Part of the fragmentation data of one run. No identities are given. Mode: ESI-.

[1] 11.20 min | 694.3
116.9 (100)
117.9 (34)
221.1 (30)

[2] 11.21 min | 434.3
337.3 (100)
338.3 (34)

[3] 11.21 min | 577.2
126.9 (100)

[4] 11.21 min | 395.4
395.4 (100)

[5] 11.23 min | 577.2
533.3 (82)
557.4 (100)
577.6 (80)

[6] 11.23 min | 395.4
266.1 (7)
395.4 (100)

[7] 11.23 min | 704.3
242.2 (10)
312.3 (100)
313.3 (24)
529.7 (9)
533.2 (13)
641.6 (18)
642.5 (11)
642.6 (93)
643.6 (42)
644.6 (30)

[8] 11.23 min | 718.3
226.8 (2)
312.3 (100)
313.3 (17)
598.3 (2)

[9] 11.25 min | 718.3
303.0 (2)
312.3 (100)
313.3 (15)
578.3 (2)

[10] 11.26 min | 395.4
395.4 (100)

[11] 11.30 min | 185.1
185.1 (100)

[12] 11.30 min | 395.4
395.4 (100)

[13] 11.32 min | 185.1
185.1 (100)

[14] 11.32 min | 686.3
126.9 (25)
312.3 (23)
641.6 (100)
642.6 (41)

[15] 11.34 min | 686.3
116.9 (12)
312.3 (22)
467.4 (12)
641.5 (21)
641.6 (100)
642.6 (21)

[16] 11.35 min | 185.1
185.1 (100)

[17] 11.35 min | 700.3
116.9 (8)
255.2 (8)
312.3 (36)
313.3 (11)
496.3 (11)
641.6 (100)
642.3 (10)
642.6 (26)

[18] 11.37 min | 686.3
134.9 (20)
265.0 (13)
312.3 (24)
357.3 (14)
426.3 (17)
641.6 (100)
642.6 (22)

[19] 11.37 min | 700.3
126.9 (7)
312.3 (53)
476.3 (12)
496.3 (7)
516.3 (7)
641.6 (100)
642.6 (56)

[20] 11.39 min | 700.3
126.9 (11)
312.3 (79)
313.3 (29)
387.3 (8)
476.3 (9)
641.6 (100)
642.5 (8)
642.6 (49)

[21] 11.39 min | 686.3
126.9 (36)
265.0 (23)
312.3 (44)
456.3 (35)
641.6 (100)
642.6 (91)

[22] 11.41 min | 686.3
126.9 (30)
299.2 (32)
312.3 (73)
476.3 (38)
641.6 (100)

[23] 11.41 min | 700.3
126.9 (9)
312.3 (18)
312.3 (65)
313.3 (24)
457.3 (11)
477.3 (10)
496.3 (11)
641.6 (100)
642.6 (9)
642.6 (28)

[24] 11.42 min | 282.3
282.3 (100)

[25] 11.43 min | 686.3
305.0 (38)
312.3 (82)
641.6 (100)

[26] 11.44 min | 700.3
126.9 (10)
312.3 (74)
421.7 (9)
496.3 (26)
516.3 (15)
641.6 (100)
642.6 (35)

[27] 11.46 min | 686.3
312.3 (23)
456.3 (35)
496.3 (23)
641.6 (100)
641.6 (24)
642.6 (39)

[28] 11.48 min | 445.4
371.3 (100)

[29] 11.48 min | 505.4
371.3 (58)
427.4 (100)

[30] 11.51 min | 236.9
216.9 (100)

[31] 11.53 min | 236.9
216.9 (100)

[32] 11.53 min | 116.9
100.9 (45)
116.9 (100)

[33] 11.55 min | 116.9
100.9 (34)
116.9 (100)

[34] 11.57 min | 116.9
100.9 (28)
116.9 (100)

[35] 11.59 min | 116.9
100.9 (27)
116.9 (100)

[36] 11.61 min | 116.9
100.9 (42)
116.9 (100)

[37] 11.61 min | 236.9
218.9 (100)

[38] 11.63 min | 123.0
123.0 (100)

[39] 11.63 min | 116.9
100.9 (57)
116.9 (100)

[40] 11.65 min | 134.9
134.9 (100)

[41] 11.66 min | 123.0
123.0 (100)

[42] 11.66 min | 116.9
100.9 (65)
113.6 (16)
116.9 (100)

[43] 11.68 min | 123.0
123.0 (100)

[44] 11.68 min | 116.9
100.9 (23)
116.9 (100)

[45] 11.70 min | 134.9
134.9 (100)

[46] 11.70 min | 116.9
100.9 (26)
116.9 (100)

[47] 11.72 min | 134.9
134.9 (100)

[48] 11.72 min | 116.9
100.9 (13)
116.9 (100)

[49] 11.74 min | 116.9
100.9 (28)
116.9 (100)

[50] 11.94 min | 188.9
126.9 (100)

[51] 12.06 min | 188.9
126.9 (100)

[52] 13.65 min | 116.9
100.9 (28)
116.9 (100)

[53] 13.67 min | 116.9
100.9 (40)
116.9 (100)

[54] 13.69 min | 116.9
100.9 (32)
116.9 (100)

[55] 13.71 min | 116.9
100.9 (100)
116.9 (62)

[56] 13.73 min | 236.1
116.9 (61)
177.1 (100)

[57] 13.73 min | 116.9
116.9 (100)

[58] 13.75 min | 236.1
177.1 (100)

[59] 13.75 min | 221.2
221.2 (100)

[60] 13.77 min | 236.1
173.0 (89)
177.1 (100)

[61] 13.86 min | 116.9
100.9 (55)
116.9 (100)

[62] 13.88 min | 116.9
100.9 (87)
116.9 (100)

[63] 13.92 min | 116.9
116.9 (100)

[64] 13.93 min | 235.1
177.1 (100)
235.1 (96)

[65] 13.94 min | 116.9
100.9 (15)
116.9 (100)

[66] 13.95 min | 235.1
192.0 (35)
235.1 (100)

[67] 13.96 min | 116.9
100.9 (86)
116.9 (100)

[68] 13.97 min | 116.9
100.9 (25)
116.9 (100)

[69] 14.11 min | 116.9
100.9 (20)
116.9 (100)

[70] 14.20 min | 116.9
100.9 (27)
116.9 (100)

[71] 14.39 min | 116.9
100.9 (29)
116.9 (100)

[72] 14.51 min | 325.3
325.3 (100)

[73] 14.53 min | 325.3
325.3 (100)

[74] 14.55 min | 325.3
233.5 (14)
325.3 (100)

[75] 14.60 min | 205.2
189.1 (7)
205.2 (100)

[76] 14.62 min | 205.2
205.2 (100)

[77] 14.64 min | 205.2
189.1 (8)
205.2 (100)

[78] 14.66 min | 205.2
205.2 (100)

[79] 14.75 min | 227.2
188.9 (33)
227.2 (100)

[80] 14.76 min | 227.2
188.9 (18)
227.2 (100)

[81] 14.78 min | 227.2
188.9 (45)
227.2 (100)

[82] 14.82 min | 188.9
126.9 (100)

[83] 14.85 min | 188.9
126.9 (100)

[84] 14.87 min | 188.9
126.9 (100)

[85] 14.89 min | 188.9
126.9 (100)
188.9 (24)

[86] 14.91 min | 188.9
126.9 (100)
188.9 (11)

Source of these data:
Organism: Asparagopsis taxiformis
Instrument: Bruker timsTOF
Preparation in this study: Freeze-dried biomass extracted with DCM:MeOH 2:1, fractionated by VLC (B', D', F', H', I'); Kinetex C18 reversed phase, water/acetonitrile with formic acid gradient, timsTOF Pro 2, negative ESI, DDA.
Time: Summer
Sampling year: 2021
Material: gametophyte thalli
Sample: temp: 29
Study: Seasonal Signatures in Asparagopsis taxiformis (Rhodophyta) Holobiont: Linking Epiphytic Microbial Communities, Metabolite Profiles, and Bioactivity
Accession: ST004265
